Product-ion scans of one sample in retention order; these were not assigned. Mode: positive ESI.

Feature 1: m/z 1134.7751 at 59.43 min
33-100% at m/z 630.6603; 1116.7947.
8-33% at m/z 648.6422; 954.8029; 972.8930.
0-8% at m/z 264.2623; 612.6199; 792.7905; 810.6604; 972.2377.

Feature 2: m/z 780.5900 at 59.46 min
33-100% at m/z 639.5684.
8-33% at m/z 118.1220; 388.2908; 389.2952; 391.3181.
0-8% at m/z 95.0848; 97.1005; 99.1162; 121.1005; 184.0728; 356.2931; 387.2875; 390.2753; 393.2947.

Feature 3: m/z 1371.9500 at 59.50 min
33-100% at m/z 788.6345.
8-33% at m/z 524.3445; 584.5914; 683.0144; 969.6796; 1169.0035.
0-8% at m/z 607.3472; 650.7550; 665.5402; 808.7281; 834.6615; 1006.8628.

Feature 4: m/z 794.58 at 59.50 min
33-100% at m/z 184.0725; 653.5455.
8-33% at m/z 132.1377; 164.0075.
0-8% at m/z 185.0757; 264.2687; 265.2694; 390.3078; 631.5604; 751.5215; 794.5701.

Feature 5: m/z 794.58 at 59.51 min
33-100% at m/z 653.6146.
8-33% at m/z 184.0239; 751.6554.
0-8% at m/z 404.3716; 405.3622; 609.6776; 613.6767; 631.7661; 639.6691; 652.6818; 734.6763; 735.6480; 750.7592; 776.6446.

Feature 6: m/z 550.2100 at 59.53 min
33-100% at m/z 221.0480; 533.0268.
8-33% at m/z 264.2438; 265.2628; 295.0487; 369.0884; 443.0732; 531.5180.
0-8% at m/z 239.0968; 313.2687; 493.5152; 517.1874; 519.5480; 533.6425.

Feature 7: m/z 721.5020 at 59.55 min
33-100% at m/z 183.9986; 580.6293; 704.8161.
8-33% at m/z 185.1929; 663.6001.
0-8% at m/z 465.4908; 579.6734; 665.8326; 685.8557.

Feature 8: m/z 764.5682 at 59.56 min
33-100% at m/z 184.0335; 579.5182.
8-33% at m/z 185.0927; 404.2668; 584.5793; 663.5663.
0-8% at m/z 186.1349; 578.2831; 602.5769; 623.4276; 665.4497.

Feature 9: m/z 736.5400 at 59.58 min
33-100% at m/z 184.0726; 266.2831.
8-33% at m/z 185.0762; 294.3144; 551.3286.
0-8% at m/z 124.9996; 186.0765; 227.2002; 283.2628; 284.2687; 292.2986; 295.3177; 495.2618; 607.3847.

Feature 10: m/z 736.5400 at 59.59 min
33-100% at m/z 663.5728.
8-33% at m/z 184.0695; 551.5192.
0-8% at m/z 185.0224; 186.1456; 227.2813; 283.3508; 284.2986; 465.4000; 595.6272; 607.4285; 664.8677; 718.4601; 719.5002.

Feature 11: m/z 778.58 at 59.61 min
33-100% at m/z 387.2874.
8-33% at m/z 184.0725; 389.3029; 392.2903.
0-8% at m/z 93.0692; 95.0848; 119.0849; 133.1006; 283.2618; 294.3140; 361.2721; 390.2750; 415.3187; 418.3056.

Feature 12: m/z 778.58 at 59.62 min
33-100% at m/z 392.2887.
8-33% at m/z 387.3187; 390.3068; 418.3272; 760.6094.
0-8% at m/z 294.3108; 361.2901; 389.3516; 392.9638; 637.5601.

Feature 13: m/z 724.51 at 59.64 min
33-100% at m/z 311.3130; 364.2588.
8-33% at m/z 361.3480; 663.5570; 664.5711; 665.5948; 706.6213.
0-8% at m/z 581.5284; 605.6257; 667.6516; 668.5576; 681.6390; 705.7671; 707.5773.

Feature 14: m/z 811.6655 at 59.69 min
33-100% at m/z 184.0552.
8-33% at m/z 185.0281; 627.5672; 794.7414.
0-8% at m/z 671.6136; 752.5656; 753.6385; 793.7000.

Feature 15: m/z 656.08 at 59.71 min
33-100% at m/z 371.4124; 637.6764; 638.6765; 639.6419.
8-33% at m/z 145.1622; 203.1444; 262.2700; 297.2329; 367.3286; 373.4602; 539.7333; 563.5064; 599.5269; 600.4804.

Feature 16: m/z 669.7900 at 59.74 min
33-100% at m/z 284.3071; 312.3668; 612.5353; 613.4702; 651.8617; 652.4937.
8-33% at m/z 340.1088; 556.5798; 557.5880.
0-8% at m/z 387.3493; 555.4803; 611.5850; 614.2531; 653.4255.

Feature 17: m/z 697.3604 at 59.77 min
33-100% at m/z 323.3117; 680.2686.
8-33% at m/z 305.3407; 339.9922; 679.0284.
0-8% at m/z 323.9301.

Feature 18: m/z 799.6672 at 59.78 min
33-100% at m/z 184.0255.
8-33% at m/z 185.0300; 757.5355; 782.7470.
0-8% at m/z 659.6210; 781.7307.

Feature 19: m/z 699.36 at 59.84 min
33-100% at m/z 323.3115; 325.3579; 682.3706.
8-33% at m/z 324.3392; 340.0079; 342.1517; 681.5386.
0-8% at m/z 307.3502; 341.0407; 680.2936.

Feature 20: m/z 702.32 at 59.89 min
33-100% at m/z 364.2116; 390.2664; 684.4417.
8-33% at m/z 313.3455; 339.3931; 392.3223; 685.4055.
0-8% at m/z 295.2251; 309.3786; 367.2091.

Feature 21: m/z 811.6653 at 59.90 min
33-100% at m/z 184.0706.
8-33% at m/z 670.6559; 751.5885; 752.6025; 793.7101.
0-8% at m/z 627.6465.

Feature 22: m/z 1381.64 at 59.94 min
33-100% at m/z 798.5453; 814.7023; 815.7383; 1177.7162.
8-33% at m/z 564.4396; 796.7621; 797.6570; 799.1625; 813.3282; 1015.8524; 1121.7987; 1212.4379; 1325.6240; 1364.0975.

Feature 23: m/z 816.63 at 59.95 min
33-100% at m/z 184.0617; 631.6347.
8-33% at m/z 185.0395; 186.0401.
0-8% at m/z 432.3314; 773.7006; 798.8232.

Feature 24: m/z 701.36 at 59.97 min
33-100% at m/z 325.3259; 683.7278; 684.3564.
8-33% at m/z 306.3408; 307.3447; 323.2728; 324.3237; 326.3042; 341.8676; 343.0960; 641.8198; 683.0235.
0-8% at m/z 327.3918; 344.0907.

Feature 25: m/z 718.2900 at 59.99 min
33-100% at m/z 184.0766; 577.5901.
8-33% at m/z 378.3203; 379.3241; 699.7656; 700.7288.
0-8% at m/z 339.3605; 340.3287; 364.3665; 365.3255; 380.4379; 392.3110; 393.3396; 578.2635.

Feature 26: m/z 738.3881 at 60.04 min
33-100% at m/z 266.2833; 267.2864; 311.2933.
8-33% at m/z 184.0730; 268.2907; 294.3145; 295.3186.
0-8% at m/z 153.8131; 181.2057; 198.2459; 227.1619; 444.9292; 615.3047; 641.8446.

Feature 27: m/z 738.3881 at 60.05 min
33-100% at m/z 267.2929; 311.3123; 378.3156; 482.4261; 663.5444; 665.5215; 695.6587; 720.5759.
8-33% at m/z 184.1182; 361.2612; 551.5892; 640.7419; 682.5437; 721.4915.

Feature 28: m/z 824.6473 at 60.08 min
33-100% at m/z 184.0750.
8-33% at m/z 454.5344; 683.6575.
0-8% at m/z 185.0735; 455.5594; 641.6629; 682.7086; 765.6579; 807.6374.

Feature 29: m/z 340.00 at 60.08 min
33-100% at m/z 276.0416; 340.0034.
8-33% at m/z 130.9908; 196.9822.
0-8% at m/z 91.0079; 104.0160; 105.0234; 121.0187; 124.0223; 168.9875; 216.9882; 218.9841; 230.0199; 263.0103.

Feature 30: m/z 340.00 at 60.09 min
33-100% at m/z 276.1075.
8-33% at m/z 218.9689; 263.0558; 265.2982; 322.3229.
0-8% at m/z 104.0737; 109.1194; 130.9665; 197.0040; 216.2585; 266.3107; 272.9497; 304.3676; 323.2296.

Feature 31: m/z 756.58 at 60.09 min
33-100% at m/z 364.3537; 365.3159; 366.2862; 392.3539; 393.3365; 615.5897.
8-33% at m/z 391.3895; 394.3076; 738.6426.
0-8% at m/z 266.3355; 267.3192; 737.7086.

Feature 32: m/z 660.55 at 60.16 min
33-100% at m/z 339.2874.
8-33% at m/z 95.0847; 97.1003; 109.1002; 119.0843; 121.0996; 123.1159; 149.1315; 203.1777; 269.2246; 287.2350; 361.2713; 642.6266; 644.5150.

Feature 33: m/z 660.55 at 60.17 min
33-100% at m/z 339.3049; 643.6031.
8-33% at m/z 287.2115; 361.2751; 625.5896; 642.8649.
0-8% at m/z 269.1976; 313.3227; 387.3368.

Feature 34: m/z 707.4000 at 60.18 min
33-100% at m/z 322.0388; 351.3567; 690.4667.
8-33% at m/z 184.0853; 333.3665; 688.7948; 689.8136.
0-8% at m/z 185.2007; 651.5498.

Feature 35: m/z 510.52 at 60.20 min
33-100% at m/z 493.4763.
8-33% at m/z 492.5409.
0-8% at m/z 297.2381; 311.3887; 326.3710; 353.1830; 367.3932; 397.4598; 454.4451; 475.4942.

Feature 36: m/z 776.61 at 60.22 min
33-100% at m/z 184.0518; 733.5587.
8-33% at m/z 392.2897; 591.5671; 635.6060.
0-8% at m/z 185.0925; 385.2304; 386.2047; 390.2844; 511.3187; 633.7026; 634.6856; 653.5883; 758.6667.

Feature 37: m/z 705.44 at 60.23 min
33-100% at m/z 184.0635; 393.2799; 564.6106; 687.6879.
8-33% at m/z 185.0947; 392.2985; 631.3695; 645.7963; 647.5864; 649.5876; 669.6888; 686.6990; 688.6005.
0-8% at m/z 563.5364.

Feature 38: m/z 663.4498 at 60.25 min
33-100% at m/z 495.2633; 551.3262.
8-33% at m/z 439.2010; 607.3884.

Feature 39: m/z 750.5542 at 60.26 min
33-100% at m/z 184.1566; 364.3984; 390.3454; 663.4960.
8-33% at m/z 185.2202; 309.3451; 361.2885; 387.3854; 389.7270; 609.5460; 664.5375; 706.8878; 732.7060; 733.6313.

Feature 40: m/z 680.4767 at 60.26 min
33-100% at m/z 311.3374; 662.8475; 663.5272.
8-33% at m/z 537.5632; 624.5023.
0-8% at m/z 396.4538; 417.4449; 473.5406; 509.5126; 607.3181; 609.0508; 644.7635; 645.7191; 664.1643.

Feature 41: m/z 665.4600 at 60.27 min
33-100% at m/z 496.2669; 497.2699; 552.3291; 553.3323.
8-33% at m/z 440.2036; 441.2068; 495.2615; 609.3965.
0-8% at m/z 141.1271; 174.0998; 311.1997; 468.8573; 551.3245; 608.4005.

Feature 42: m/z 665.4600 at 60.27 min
33-100% at m/z 609.4631.
8-33% at m/z 553.3515; 608.6854.
0-8% at m/z 552.3630.

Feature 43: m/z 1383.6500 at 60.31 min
33-100% at m/z 799.7803; 815.7523; 1017.8672; 1179.9585.
8-33% at m/z 798.8573; 800.7012; 814.7133; 1015.7875; 1016.8315; 1018.9471; 1181.5066; 1272.7056; 1366.0621; 1374.3108.

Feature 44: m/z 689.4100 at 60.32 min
33-100% at m/z 577.3774; 633.4393.
8-33% at m/z 521.3156.
0-8% at m/z 184.0716.

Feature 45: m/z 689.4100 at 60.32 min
33-100% at m/z 633.4697.
8-33% at m/z 577.4070.
0-8% at m/z 629.5789; 653.7189; 670.9760; 671.7164.

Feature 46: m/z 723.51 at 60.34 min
33-100% at m/z 184.0584; 664.5765; 667.5465; 705.7716; 706.6497.
8-33% at m/z 185.0667; 186.1611; 371.1617; 372.1633; 373.1479; 599.5654; 663.8018; 704.8853.
0-8% at m/z 665.6625.

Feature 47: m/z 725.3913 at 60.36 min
33-100% at m/z 363.3211; 364.3090; 708.6660.
8-33% at m/z 365.2850; 366.3718; 585.6726; 669.6586; 670.6509; 707.6727; 709.5317.
0-8% at m/z 627.6366; 628.5700; 666.6510; 683.6918.

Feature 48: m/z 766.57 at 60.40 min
33-100% at m/z 406.2996.
8-33% at m/z 361.2859; 378.2863; 748.6147.
0-8% at m/z 184.0697; 389.2908; 392.2671; 407.0454; 581.5498; 625.5367.

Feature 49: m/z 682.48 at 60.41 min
33-100% at m/z 297.3482; 311.3297; 312.3830; 396.4437; 664.7452; 665.7527.
8-33% at m/z 283.2961; 341.3405; 342.2975; 395.3600; 624.7122; 626.5985; 646.6268; 647.6199.

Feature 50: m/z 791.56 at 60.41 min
33-100% at m/z 184.0726.
8-33% at m/z 185.0762; 186.0770.
0-8% at m/z 124.9991; 262.2518; 263.2559; 264.2678.

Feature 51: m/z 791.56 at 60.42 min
33-100% at m/z 606.6187.
8-33% at m/z 184.0582; 605.6844.
0-8% at m/z 185.0400; 186.0711; 610.6683; 611.6470.

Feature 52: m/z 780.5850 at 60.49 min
33-100% at m/z 390.3669; 391.3640.
8-33% at m/z 364.3313; 389.3902; 392.2953; 639.6358; 762.6666.
0-8% at m/z 417.3781; 418.3616.

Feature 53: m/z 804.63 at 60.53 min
33-100% at m/z 184.0712; 418.3069; 619.6415.
8-33% at m/z 185.0992; 387.2955; 392.3286; 413.3250; 444.4041; 446.3817; 663.6597; 760.5253; 761.6182; 786.6387.
0-8% at m/z 390.3869.

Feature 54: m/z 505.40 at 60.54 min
33-100% at m/z 487.4963.
8-33% at m/z 123.0615; 151.0618; 193.1444; 309.2865; 337.3628; 365.3267; 393.3936; 449.3751; 469.3791; 486.5655; 488.4531.
0-8% at m/z 109.0794; 137.0924.

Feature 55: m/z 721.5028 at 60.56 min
33-100% at m/z 184.0726; 371.0453.
8-33% at m/z 185.0763.

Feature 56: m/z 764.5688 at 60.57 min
33-100% at m/z 102.1271; 184.0725.
8-33% at m/z 185.0762.
0-8% at m/z 124.9990; 186.0772; 292.2979; 293.3015; 294.3140; 295.3167; 579.5276.

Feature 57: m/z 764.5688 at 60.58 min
33-100% at m/z 184.0468; 579.5121.
8-33% at m/z 185.1190; 721.6409.
0-8% at m/z 186.0189; 292.3026; 294.2479; 295.3410; 577.5869; 623.5187; 663.5508; 746.7637; 747.7274.

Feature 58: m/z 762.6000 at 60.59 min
33-100% at m/z 184.0686.
8-33% at m/z 577.5330; 621.6028.
0-8% at m/z 185.0223; 292.2805; 294.2970; 620.6640; 638.6891.

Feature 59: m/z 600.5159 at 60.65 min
33-100% at m/z 383.3475; 439.3941.
8-33% at m/z 411.3673.
0-8% at m/z 383.9949; 440.0168; 582.6474.

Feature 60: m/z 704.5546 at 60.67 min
33-100% at m/z 392.2890.
8-33% at m/z 313.2707; 686.5781.
0-8% at m/z 364.2318; 392.9185.

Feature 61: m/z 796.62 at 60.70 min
33-100% at m/z 655.6546.
8-33% at m/z 184.0888; 737.6696.
0-8% at m/z 736.7109; 778.8386.

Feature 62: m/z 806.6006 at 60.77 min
33-100% at m/z 390.2991; 417.3871; 418.3381; 665.5981.
8-33% at m/z 389.3834; 416.3353; 788.6235.
0-8% at m/z 184.0087; 391.3856; 444.3730; 540.3171; 621.7272; 762.6485; 763.7134.

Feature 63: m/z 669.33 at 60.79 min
33-100% at m/z 283.2891; 295.2557; 311.2866; 650.7971; 651.7836; 652.4540.
8-33% at m/z 284.2952; 339.8434; 612.6635; 613.5695.
0-8% at m/z 277.3288; 538.6483; 611.5823; 633.6956.

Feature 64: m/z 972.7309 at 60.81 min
33-100% at m/z 630.6475; 841.8330; 954.8069.
8-33% at m/z 648.6882; 840.9218.
0-8% at m/z 310.3002; 609.5806; 663.6262; 792.9299; 810.8964; 891.7733; 915.0465; 937.0521; 955.6821.

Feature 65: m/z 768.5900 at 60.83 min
33-100% at m/z 364.2325; 378.2947; 391.3323; 627.5948; 750.6367.
8-33% at m/z 184.0454; 379.3256; 390.3063; 405.3768; 406.3449; 709.5894.
0-8% at m/z 404.3264; 725.5857; 751.4228.

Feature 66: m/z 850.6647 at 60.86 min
33-100% at m/z 184.0454.
8-33% at m/z 709.6987; 791.5996.
0-8% at m/z 255.2260; 665.6843; 667.6365; 708.9178; 832.7788.

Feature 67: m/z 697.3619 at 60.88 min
33-100% at m/z 323.3388; 680.4209.
8-33% at m/z 305.3571; 340.0251; 679.7276.
0-8% at m/z 678.5363.

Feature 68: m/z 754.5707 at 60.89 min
33-100% at m/z 392.3288.
8-33% at m/z 363.3276; 364.2734; 391.7122; 736.6320.
0-8% at m/z 392.9650; 613.6002.

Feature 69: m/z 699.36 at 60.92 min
33-100% at m/z 323.3534; 324.3158; 325.3081; 681.8235; 682.4409.
8-33% at m/z 306.3533; 425.3466; 426.3949; 454.2572; 475.2511; 524.5711; 552.5662; 568.5679; 680.7134.

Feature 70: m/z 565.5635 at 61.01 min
33-100% at m/z 282.2780; 299.3044; 310.3089; 327.3354.
8-33% at m/z 281.2939; 309.3251.
0-8% at m/z 565.5647.

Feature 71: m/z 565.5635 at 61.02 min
33-100% at m/z 281.3341; 309.3788.
8-33% at m/z 282.2766; 299.3283; 310.3318; 327.3772; 547.6158.
0-8% at m/z 267.3052; 509.3172; 546.7864; 548.6086.

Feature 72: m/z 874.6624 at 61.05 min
33-100% at m/z 184.0307; 689.7087.
8-33% at m/z 733.6346.
0-8% at m/z 564.3965; 688.8945; 814.6440; 815.6382; 856.0825; 856.8981.

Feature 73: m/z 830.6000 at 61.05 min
33-100% at m/z 184.0725; 385.2719.
8-33% at m/z 185.0760; 446.3373.
0-8% at m/z 91.0535; 93.0692; 95.0848; 105.0692; 124.9992; 131.0849; 186.0768; 309.2772; 310.2811; 348.3613.

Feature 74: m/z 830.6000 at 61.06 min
33-100% at m/z 446.3416.
8-33% at m/z 385.2632; 812.7095.
0-8% at m/z 184.0507; 446.9993; 645.7069; 689.5898.

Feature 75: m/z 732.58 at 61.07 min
33-100% at m/z 184.0727.
8-33% at m/z 339.2880; 340.2912; 341.2943; 367.3193; 368.3227; 369.3253.
0-8% at m/z 95.0849; 124.9994; 255.2310; 313.2729; 314.2760; 365.2634; 393.2950.

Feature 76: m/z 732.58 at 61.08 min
33-100% at m/z 364.3429; 365.3107; 366.2958; 392.3461; 393.3427; 394.3356; 591.6541; 714.6807.
8-33% at m/z 184.0783; 340.3214; 367.3414; 368.3435; 369.3655; 419.3549.

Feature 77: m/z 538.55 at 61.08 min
33-100% at m/z 239.2360; 267.2672; 538.5527.
8-33% at m/z 284.2936; 520.5428.
0-8% at m/z 183.1737; 252.2680; 266.2832; 270.2782; 272.2937; 298.3091; 300.3250; 312.3248; 323.3296.

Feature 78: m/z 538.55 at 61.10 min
33-100% at m/z 239.2632; 267.2923; 520.6282.
8-33% at m/z 270.2636; 272.3149; 284.2966; 300.3485; 312.3298; 521.5709.
0-8% at m/z 254.2796; 266.2240; 282.2516; 298.3079; 323.3324.

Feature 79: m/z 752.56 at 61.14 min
33-100% at m/z 392.2922; 709.6312.
8-33% at m/z 184.0599; 361.3033; 364.2209; 734.6445.
0-8% at m/z 185.1617; 186.0995; 386.2562; 389.3716; 414.3557; 589.6424; 611.6258; 629.6356.

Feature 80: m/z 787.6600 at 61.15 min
33-100% at m/z 184.0596.
8-33% at m/z 646.6595; 769.7333.
0-8% at m/z 645.6457.

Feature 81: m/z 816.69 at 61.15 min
33-100% at m/z 184.0727.
8-33% at m/z 185.0761; 186.0769.
0-8% at m/z 124.9993; 187.0804.

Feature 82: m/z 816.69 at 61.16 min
33-100% at m/z 184.0422; 185.0551; 798.7609.
8-33% at m/z 186.0516.
0-8% at m/z 187.0885; 297.2776; 309.3396; 631.6862; 794.9639.

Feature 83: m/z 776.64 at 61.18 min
33-100% at m/z 184.0726.
8-33% at m/z 185.0761; 186.0768; 652.5980.
0-8% at m/z 124.9992.

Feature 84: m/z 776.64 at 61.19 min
33-100% at m/z 184.0525; 652.6238.
8-33% at m/z 185.0167; 776.6417.
0-8% at m/z 186.0281; 733.5405.

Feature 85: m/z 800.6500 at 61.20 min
33-100% at m/z 184.0431; 659.6243.
8-33% at m/z 658.6900.
0-8% at m/z 185.0247; 657.5994.

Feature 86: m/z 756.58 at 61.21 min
33-100% at m/z 390.2831; 615.6074.
8-33% at m/z 364.3137; 367.3389; 393.3275; 418.3125; 738.5967.
0-8% at m/z 339.3417; 390.8973; 392.3037; 394.3248; 444.3266; 446.3698.

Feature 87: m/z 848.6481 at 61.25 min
33-100% at m/z 184.0067.
8-33% at m/z 707.6838; 789.6425.
0-8% at m/z 526.3597; 663.7161; 788.6489; 830.7740.

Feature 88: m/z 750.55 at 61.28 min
33-100% at m/z 184.0724.
8-33% at m/z 185.0760; 186.0768.
0-8% at m/z 124.9989; 626.5822.

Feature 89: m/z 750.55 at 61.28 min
33-100% at m/z 184.0759.
8-33% at m/z 185.0426; 186.0262; 626.7366.
0-8% at m/z 364.3547; 390.2969; 663.4747.

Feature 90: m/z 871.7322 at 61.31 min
33-100% at m/z 686.6765; 812.6263; 813.6446.
8-33% at m/z 685.7099; 688.6471; 853.8126.
0-8% at m/z 684.7511; 687.6379; 689.5867; 730.6094; 786.7689; 811.7811; 839.9070; 854.7421.

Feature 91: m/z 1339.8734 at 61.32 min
33-100% at m/z 774.7306; 1118.8760; 1321.8676.
8-33% at m/z 632.8052; 650.7637; 768.6258; 788.9531; 794.7571; 853.7172; 956.9260; 971.7084; 1136.8488; 1177.9178.
0-8% at m/z 801.8902.

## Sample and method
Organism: Homo sapiens
Mass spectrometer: LTQ Orbitrap Velos
Preparation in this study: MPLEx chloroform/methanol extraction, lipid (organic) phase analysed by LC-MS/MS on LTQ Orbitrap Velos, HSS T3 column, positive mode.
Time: 0 h
Material: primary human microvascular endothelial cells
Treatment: mock infection
Method: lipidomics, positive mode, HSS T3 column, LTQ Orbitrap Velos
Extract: MPLEx chloroform phase (lipids)
Study: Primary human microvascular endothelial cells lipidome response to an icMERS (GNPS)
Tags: omics, lipidomics, MERS-CoV
